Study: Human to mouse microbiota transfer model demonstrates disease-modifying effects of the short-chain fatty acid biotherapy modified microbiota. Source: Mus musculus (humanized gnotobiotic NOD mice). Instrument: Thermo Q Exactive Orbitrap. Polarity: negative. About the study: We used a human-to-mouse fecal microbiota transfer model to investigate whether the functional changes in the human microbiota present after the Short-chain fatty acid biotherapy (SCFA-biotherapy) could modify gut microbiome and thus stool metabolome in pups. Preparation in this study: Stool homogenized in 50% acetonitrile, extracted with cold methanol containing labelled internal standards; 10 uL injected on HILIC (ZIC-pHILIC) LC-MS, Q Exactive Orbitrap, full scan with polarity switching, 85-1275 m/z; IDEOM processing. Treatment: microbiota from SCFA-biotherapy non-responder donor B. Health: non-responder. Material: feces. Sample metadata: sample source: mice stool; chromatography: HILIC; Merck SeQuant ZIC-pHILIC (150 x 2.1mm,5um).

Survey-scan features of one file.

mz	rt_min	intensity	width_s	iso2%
533.257	9.77	4.9e5	15	-
252.087	9.77	3.9e5	36	-
291.097	9.77	3.5e5	26	-
130.051	9.77	3.0e5	22	-
154.051	9.78	2.6e6	16	-
317.103	9.78	7.4e5	17	-
229.108	9.78	7.2e5	14	-
253.083	9.78	7.0e5	15	-
406.182	9.78	3.7e5	24	-
408.177	9.78	2.7e5	24	-
317.085	9.78	2.7e5	17	-
280.105	9.78	2.6e5	25	-
201.060	9.78	2.6e5	15	-
258.052	9.80	1.9e6	15	-
176.056	9.80	7.2e5	38	-
170.046	9.80	5.9e5	31	-
220.064	9.80	5.8e5	23	-
341.051	9.80	4.6e5	13	-
415.087	9.80	4.5e5	17	-
181.017	9.80	3.3e5	16	-
206.970	9.80	2.7e5	5	-
382.114	9.80	2.6e5	17	-
567.135	9.81	2.6e6	44	-
334.114	9.81	9.3e5	21	-
291.109	9.81	4.6e5	45	-
342.078	9.81	3.0e5	19	-
336.109	9.83	1.3e6	30	-
216.034	9.83	5.3e5	17	-
146.046	9.83	4.3e5	30	-
375.119	9.83	3.7e5	17	-
112.023	9.83	3.5e5	8	-
368.146	9.83	2.6e5	10	-
200.056	9.84	2.3e6	37	-
265.082	9.84	4.4e5	16	-
363.119	9.84	3.2e5	18	-
394.113	9.84	3.1e5	14	-
283.080	9.84	3.0e5	15	-
353.033	9.86	2.7e6	18	-
451.066	9.86	1.0e6	17	-
514.325	9.86	3.8e5	55	-
389.156	9.86	3.4e5	23	-
279.039	9.86	3.4e5	11	-
469.076	9.86	3.2e5	17	-
99.045	9.86	3.2e5	24	-
324.023	9.86	3.0e5	17	-
274.129	9.86	2.8e5	19	-
243.062	9.87	2.7e6	15	-
306.058	9.87	5.8e5	14	-
298.093	9.87	3.6e5	57	-
349.113	9.87	3.6e5	30	-
282.029	9.87	3.2e5	13	-
246.045	9.87	3.1e5	18	-
192.067	9.87	2.7e5	42	-
229.035	9.87	2.6e5	7	-
327.072	9.89	1.1e6	16	-
220.082	9.89	1.0e6	31	-
251.103	9.89	9.3e5	19	-
147.045	9.89	8.1e5	14	-
284.113	9.89	6.2e5	16	-
240.088	9.90	1.8e6	62	-
362.117	9.90	1.4e6	21	-
184.073	9.90	1.2e6	19	-
198.041	9.90	5.5e5	17	-
303.156	9.90	5.5e5	23	-
316.103	9.90	4.7e5	64	-
421.245	9.90	2.5e5	9	-
123.045	9.92	7.2e5	18	-
265.045	9.92	5.1e5	14	-
211.072	9.92	3.6e5	70	-
260.077	9.92	3.0e5	25	-
194.046	9.92	3.0e5	30	-
446.141	9.93	1.7e6	14	-
165.023	9.93	1.6e6	32	-
259.118	9.93	1.1e6	29	-
835.872	9.93	6.2e5	18	-
193.017	9.93	5.8e5	28	-
164.049	9.93	3.5e5	7	-
227.023	9.93	3.3e5	23	-
227.067	9.93	3.3e5	47	-
249.007	9.93	3.2e5	20	-
174.099	9.95	2.8e6	15	-
244.082	9.95	1.4e6	85	-
158.046	9.95	1.2e6	26	-
147.030	9.95	1.1e6	15	-
214.045	9.95	5.6e5	23	-
215.103	9.95	4.1e5	13	-
493.099	9.95	3.2e5	25	-
150.056	9.95	3.0e5	17	-
401.108	9.95	2.9e5	15	-
164.086	9.95	2.9e5	10	-
237.088	9.95	2.7e5	15	-
310.096	9.96	1.5e6	22	-
268.094	9.96	4.2e5	53	-
423.161	9.96	3.2e5	7	-
270.061	9.96	3.2e5	16	-
577.118	9.96	3.1e5	15	-
135.066	9.96	3.0e5	20	-
167.035	9.98	1.3e6	18	-
323.077	9.98	1.0e6	28	-
245.139	9.98	9.3e5	11	-
364.997	9.98	7.8e5	15	-
129.019	9.98	6.2e5	41	-
284.053	9.98	3.8e5	16	-
248.058	9.98	3.6e5	29	-
278.090	9.98	3.3e5	8	-
569.112	9.98	3.3e5	14	-
394.113	9.98	3.0e5	12	-
402.138	9.98	2.8e5	10	-
321.109	9.98	2.7e5	5	-
275.101	9.99	1.5e6	16	-
265.119	9.99	6.0e5	13	-
379.151	9.99	5.7e5	23	-
209.996	9.99	4.7e5	13	-
836.373	9.99	4.6e5	26	-
412.054	9.99	4.2e5	12	-
244.118	9.99	3.6e5	25	-
149.045	9.99	3.4e5	31	-
330.168	9.99	2.6e5	6	-
206.976	10.01	1.2e6	14	-
173.082	10.01	8.6e5	37	-
201.113	10.01	5.6e5	15	-
399.187	10.01	4.1e5	27	-
114.019	10.01	3.4e5	15	-
174.041	10.02	6.4e5	13	-
207.023	10.02	5.7e5	15	-
268.997	10.02	4.3e5	15	-
90.028	10.02	4.2e5	18	-
273.080	10.02	3.7e5	45	-
421.162	10.02	3.3e5	21	-
461.124	10.04	6.2e5	12	-
204.981	10.04	4.9e5	12	-
288.056	10.04	4.1e5	25	-
372.128	10.04	3.2e5	6	-
268.560	10.04	3.1e5	9	-
188.939	10.04	3.1e5	22	-
443.176	10.04	3.0e5	11	-
391.123	10.04	3.0e5	52	-
263.023	10.04	2.9e5	10	-
268.971	10.05	3.5e5	15	-
339.118	10.05	3.4e5	15	-
282.097	10.05	3.1e5	16	-
330.616	10.05	2.8e5	5	-
334.060	10.05	2.7e5	22	-
228.979	10.07	2.4e6	15	-
198.077	10.07	1.5e6	21	-
202.108	10.07	9.2e5	6	-
223.082	10.07	4.4e5	55	-
358.172	10.07	3.3e5	18	-
468.149	10.07	3.3e5	18	-
415.000	10.07	3.2e5	10	-
456.201	10.07	3.0e5	13	-
169.050	10.07	3.0e5	26	-
169.098	10.07	2.8e5	5	-
285.109	10.08	1.3e6	42	-
413.165	10.08	6.1e5	38	-
149.072	10.08	5.5e5	19	-
328.103	10.08	3.8e5	9	-
280.083	10.08	3.7e5	26	-
273.097	10.08	3.0e5	8	-
301.056	10.08	2.9e5	5	-
231.087	10.08	2.9e5	12	-
410.076	10.10	2.4e6	13	-
331.102	10.10	1.1e6	23	-
327.132	10.10	9.0e5	14	-
373.172	10.10	4.9e5	14	-
174.056	10.10	4.8e5	13	-
432.058	10.10	4.4e5	8	-
337.112	10.10	3.9e5	34	-
225.077	10.10	3.4e5	23	-
373.113	10.10	3.4e5	56	-
433.116	10.10	3.4e5	7	-
466.155	10.10	3.2e5	23	-
291.072	10.10	3.1e5	68	-
216.087	10.11	2.0e6	44	-
483.235	10.11	9.0e5	18	-
199.072	10.11	8.4e5	42	-
273.134	10.11	3.5e5	29	-
509.169	10.11	3.3e5	16	-
192.043	10.11	3.0e5	5	-
162.056	10.11	2.7e5	5	-
236.078	10.13	1.6e6	18	-
350.136	10.13	4.6e5	19	-
206.958	10.13	4.1e5	7	-
182.090	10.13	2.7e5	9	-
353.087	10.14	3.5e5	22	-
103.040	10.16	4.5e5	45	-
440.141	10.16	3.9e5	28	-
357.250	10.16	2.8e5	15	-
394.135	10.16	2.7e5	10	-
460.194	10.16	2.6e5	5	-
135.031	10.17	1.7e6	15	-
141.019	10.17	6.1e5	16	-
266.067	10.17	3.2e5	23	-
292.082	10.19	9.1e5	21	-
202.031	10.19	5.3e5	11	-
112.051	10.19	5.2e5	22	-
412.187	10.19	4.2e5	19	-
388.121	10.19	3.8e5	24	-
253.217	10.19	2.7e5	6	-
267.018	10.20	1.1e6	26	-
290.124	10.20	5.8e5	32	-
363.108	10.20	4.3e5	16	-
465.150	10.20	4.3e5	28	-
116.035	10.20	3.8e5	42	-
342.131	10.20	3.5e5	15	-
395.144	10.20	3.1e5	15	-
228.099	10.22	1.7e6	25	-
480.171	10.22	6.5e5	24	-
340.103	10.22	4.0e5	8	-
484.238	10.22	3.2e5	11	-
206.081	10.22	3.2e5	8	-
266.103	10.22	2.6e5	23	-
349.002	10.23	1.2e6	18	-
282.121	10.23	6.6e5	6	-
539.138	10.23	4.6e5	12	-
257.114	10.23	3.6e5	20	-
150.056	10.23	2.9e5	7	-
220.072	10.25	9.6e5	24	-
292.104	10.25	5.9e5	18	-
110.036	10.25	4.8e5	17	-
276.073	10.25	3.4e5	10	-
380.119	10.25	3.2e5	12	-
254.103	10.25	3.1e5	22	-
195.066	10.25	2.9e5	15	-
237.041	10.25	2.7e5	13	-
249.061	10.26	2.7e6	23	-
241.082	10.26	6.2e5	36	-
384.076	10.26	5.1e5	15	-
281.114	10.26	4.2e5	52	-
452.141	10.26	3.9e5	28	-
373.113	10.26	3.6e5	6	-
244.118	10.26	3.4e5	14	-
415.087	10.26	3.4e5	12	-
303.156	10.26	2.9e5	8	-
305.115	10.26	2.9e5	11	-
151.040	10.28	1.7e6	16	-
504.245	10.28	1.1e6	43	-
196.072	10.28	1.0e6	19	-
273.038	10.28	5.2e5	28	-
171.066	10.28	5.2e5	23	-
225.037	10.28	4.4e5	24	-
213.007	10.28	3.6e5	15	-
140.035	10.28	3.1e5	13	-
328.102	10.28	3.1e5	13	-
235.082	10.30	2.5e6	51	-
231.124	10.30	1.2e6	13	-
438.161	10.30	8.9e5	29	-
149.082	10.30	6.6e5	16	-
224.970	10.30	6.1e5	13	-
319.102	10.30	4.4e5	42	-
348.129	10.30	3.8e5	28	-
204.060	10.30	2.9e5	14	-
197.082	10.30	2.9e5	13	-
677.494	10.30	2.7e5	15	-
272.077	10.31	2.5e6	62	-
305.088	10.31	2.5e6	71	-
147.066	10.31	7.7e5	29	-
176.046	10.31	7.0e5	16	-
393.151	10.31	6.2e5	15	-
404.166	10.31	5.2e5	32	-
96.970	10.31	5.2e5	46	-
289.140	10.31	4.0e5	59	-
133.045	10.31	2.7e5	5	-
298.092	10.31	2.7e5	9	-
739.495	10.31	2.6e5	7	-
202.087	10.33	2.4e6	5	-
91.040	10.33	2.1e6	6	-
211.061	10.33	1.9e6	16	-
201.040	10.33	1.5e6	24	-
397.132	10.33	4.5e5	8	-
431.084	10.33	4.4e5	18	-
384.114	10.33	3.6e5	12	-
153.039	10.33	3.4e5	16	-
159.066	10.33	3.3e5	23	-
181.037	10.34	1.9e6	15	-
317.136	10.34	1.2e6	65	-
570.134	10.34	4.4e5	21	-
100.040	10.34	3.9e5	24	-
262.072	10.34	3.3e5	14	-
156.943	10.34	3.0e5	9	-
213.032	10.34	2.7e5	13	-
142.051	10.36	7.8e5	24	-
158.064	10.36	5.2e5	10	-
342.167	10.36	4.2e5	20	-
375.087	10.36	3.9e5	7	-
344.098	10.36	3.4e5	12	-
347.097	10.36	3.2e5	10	-
314.088	10.36	3.0e5	12	-
193.017	10.36	3.0e5	16	-
203.056	10.37	1.9e6	36	-
271.082	10.37	1.5e6	22	-
263.078	10.37	1.2e6	55	-
307.130	10.37	1.1e6	15	-
364.996	10.37	1.0e6	23	-
217.083	10.37	7.2e5	28	-
330.166	10.37	3.7e5	12	-
157.062	10.37	3.2e5	43	-
630.345	10.37	2.8e5	7	-
243.113	10.37	2.7e5	15	-
363.141	10.39	1.4e6	27	-
224.984	10.39	7.6e5	15	-
307.084	10.39	5.8e5	38	-
284.044	10.39	5.4e5	23	-
321.110	10.39	4.7e5	20	-
527.182	10.39	4.4e5	12	-
385.115	10.39	3.4e5	9	-
677.341	10.39	3.3e5	9	-
258.029	10.39	3.2e5	6	-
297.061	10.40	1.7e6	30	-
320.078	10.40	8.0e5	18	-
192.043	10.40	6.9e5	25	-
271.102	10.40	6.7e5	15	-
122.072	10.40	5.3e5	25	-
248.059	10.40	3.0e5	9	-
230.067	10.42	1.4e6	31	-
444.186	10.42	6.4e5	33	-
253.131	10.42	3.4e5	13	-
320.097	10.42	3.2e5	5	-
251.022	10.42	2.8e5	19	-
214.072	10.43	2.6e6	19	-
338.110	10.43	2.3e6	17	13
595.130	10.43	1.9e6	29	-
297.109	10.43	1.9e6	24	-
385.092	10.43	1.5e6	16	-
134.049	10.43	8.8e5	25	-
338.090	10.43	3.7e5	75	-
210.088	10.43	3.6e5	18	-
361.095	10.43	3.2e5	17	-
379.127	10.43	3.0e5	11	-
327.118	10.43	2.6e5	10	-
287.102	10.45	5.6e5	17	-
476.086	10.45	4.2e5	19	-
246.989	10.45	4.1e5	25	-
215.092	10.45	4.1e5	25	-
129.038	10.45	3.9e5	15	-
192.088	10.45	3.9e5	26	-
190.051	10.45	2.7e5	26	-
193.051	10.46	6.5e5	25	-
473.177	10.46	5.9e5	18	-
307.049	10.46	4.2e5	22	-
346.114	10.46	3.2e5	6	-
205.035	10.48	2.0e6	15	-
212.032	10.48	1.6e6	31	-
264.046	10.48	8.8e5	25	-
230.114	10.48	6.0e5	18	-
180.546	10.48	3.3e5	7	-
153.030	10.48	2.9e5	8	-
283.094	10.49	2.1e6	16	-
285.061	10.49	1.3e6	16	-
277.038	10.49	8.8e5	15	-
368.146	10.49	8.5e5	15	-
478.112	10.49	6.7e5	15	-
417.151	10.49	6.4e5	16	-
359.110	10.49	4.3e5	10	-
111.045	10.49	3.2e5	16	-
155.035	10.51	1.4e6	19	-
387.140	10.51	1.1e6	16	-
181.572	10.51	3.6e5	10	-
188.939	10.51	3.2e5	10	-
151.026	10.51	2.7e5	12	-
313.152	10.52	2.0e6	14	-
94.980	10.52	1.9e6	153	-
180.044	10.52	1.4e6	19	-
346.162	10.52	7.3e5	26	-
481.203	10.52	6.9e5	15	-
508.166	10.52	6.8e5	37	-
225.057	10.52	6.7e5	28	-
364.125	10.52	6.3e5	33	-
212.056	10.52	4.0e5	5	-
141.056	10.52	3.3e5	20	-
361.114	10.54	2.7e6	19	-
324.101	10.54	2.2e6	19	-
455.178	10.54	1.7e6	15	-
526.177	10.54	1.6e6	22	-
428.086	10.54	1.6e6	24	-
173.045	10.54	1.4e6	19	-
396.188	10.54	1.3e6	17	-
364.150	10.54	1.0e6	14	-
403.123	10.54	7.4e5	18	-
329.135	10.54	5.9e5	17	-
490.155	10.54	5.6e5	9	-
389.173	10.54	5.1e5	9	-
152.036	10.54	4.9e5	23	-
295.103	10.54	4.4e5	30	-
351.156	10.54	4.3e5	15	-
191.012	10.54	3.8e5	11	-
144.066	10.54	3.1e5	14	-
202.097	10.55	2.0e6	24	-
407.130	10.55	1.6e6	15	-
427.133	10.55	1.6e6	15	-
331.013	10.55	1.3e6	16	-
286.054	10.55	1.1e6	33	-
108.050	10.55	5.7e5	16	-
297.563	10.55	5.2e5	29	-
224.965	10.55	4.8e5	5	-
333.028	10.55	4.4e5	13	-
140.071	10.55	4.3e5	29	-
227.104	10.55	3.9e5	13	-
430.135	10.55	3.2e5	13	-
114.019	10.55	3.2e5	16	-
